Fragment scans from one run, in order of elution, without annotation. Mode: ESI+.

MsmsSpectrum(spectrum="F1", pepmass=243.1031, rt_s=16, data={113.0350: 4, 115.0518: 4, 131.0517: 29, 132.9717: 4, 145.0631: 4, 159.0475: 6, 161.0581: 5, 174.0612: 7, 175.0364: 9, 177.0569: 5, 187.0397: 6, 189.0557: 55, 190.0576: 7, 198.9957: 5, 201.0540: 19, 213.0570: 7, 229.0849: 9, 243.1045: 100})

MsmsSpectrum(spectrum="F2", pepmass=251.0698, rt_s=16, data={125.0056: 7, 138.9580: 5, 144.9587: 7, 146.9695: 4, 148.8978: 6, 158.9202: 7, 186.9595: 10, 187.9631: 6, 195.0648: 5, 202.9502: 6, 210.9550: 13, 211.9233: 5, 234.9634: 13, 249.1883: 6, 251.0707: 100})

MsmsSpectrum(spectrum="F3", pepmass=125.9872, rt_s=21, data={84.9610: 100, 96.9989: 14, 102.9744: 28, 105.0438: 12, 107.0226: 32, 120.9894: 16, 125.9842: 7})

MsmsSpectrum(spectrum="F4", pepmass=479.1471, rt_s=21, data={251.0696: 100, 252.0691: 12, 269.0807: 31, 340.0364: 3})

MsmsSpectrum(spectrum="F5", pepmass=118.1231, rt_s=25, data={89.9620: 3, 118.1236: 100})

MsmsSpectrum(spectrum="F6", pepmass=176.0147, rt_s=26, data={84.9623: 50, 87.0473: 100, 97.0081: 42, 106.9926: 39, 121.1027: 72, 140.9656: 33, 144.9832: 64, 149.9827: 50, 152.9511: 75, 156.9650: 81, 156.9950: 89, 158.0070: 92, 161.0460: 86, 173.0234: 39})

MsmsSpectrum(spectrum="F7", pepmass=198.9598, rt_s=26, data={84.9652: 10, 102.9727: 9, 129.0716: 7, 142.9609: 7, 156.9376: 12, 156.9697: 15, 157.1042: 7, 158.0004: 8, 158.9650: 15, 159.1220: 12, 170.0418: 11, 174.9733: 100, 176.9731: 21, 181.0257: 37, 181.9734: 15, 185.0482: 13, 190.0594: 11, 192.9853: 9})

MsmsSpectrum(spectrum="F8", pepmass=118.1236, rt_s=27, data={92.0503: 12, 103.9974: 8, 118.1247: 100})

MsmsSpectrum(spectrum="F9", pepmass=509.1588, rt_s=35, data={229.0847: 7, 231.0857: 8, 251.0680: 34, 260.1040: 7, 269.0828: 13, 281.0832: 100, 282.0844: 18, 299.0846: 21, 300.0086: 7, 300.0973: 14, 301.0204: 7, 322.1008: 10, 354.9689: 9, 402.3325: 9, 410.8728: 6, 424.9216: 7, 458.2854: 9, 497.7516: 7})

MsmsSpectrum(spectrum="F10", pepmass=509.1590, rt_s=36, data={251.0677: 91, 252.0696: 15, 265.0927: 12, 269.0783: 16, 280.1304: 14, 281.0195: 14, 281.0779: 100, 282.0807: 21, 283.0853: 30, 299.0902: 100, 300.1006: 14, 368.8746: 11, 371.8684: 15, 452.8268: 12, 455.4711: 12, 480.9823: 12, 488.3850: 15, 489.8383: 13})

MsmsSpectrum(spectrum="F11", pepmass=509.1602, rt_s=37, data={194.9060: 6, 245.1165: 6, 251.0355: 6, 251.0735: 22, 261.1123: 6, 265.0328: 5, 269.0760: 10, 281.0165: 6, 281.0786: 100, 282.0834: 23, 291.9009: 8, 299.0449: 6, 299.0916: 27, 305.0923: 8, 398.4134: 7, 428.9363: 5, 440.8412: 5, 506.8723: 6})

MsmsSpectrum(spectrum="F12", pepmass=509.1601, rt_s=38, data={91.8611: 9, 162.9271: 10, 216.9696: 7, 243.0512: 7, 251.0654: 32, 265.0832: 6, 269.0868: 13, 281.0778: 100, 282.0815: 6, 299.1049: 7, 300.0917: 19, 322.1097: 16, 377.8228: 9, 409.2362: 7, 434.9125: 10, 439.8380: 6, 440.8761: 7, 459.8717: 7})

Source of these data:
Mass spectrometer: maXis 4G
This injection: run type: blank
Study: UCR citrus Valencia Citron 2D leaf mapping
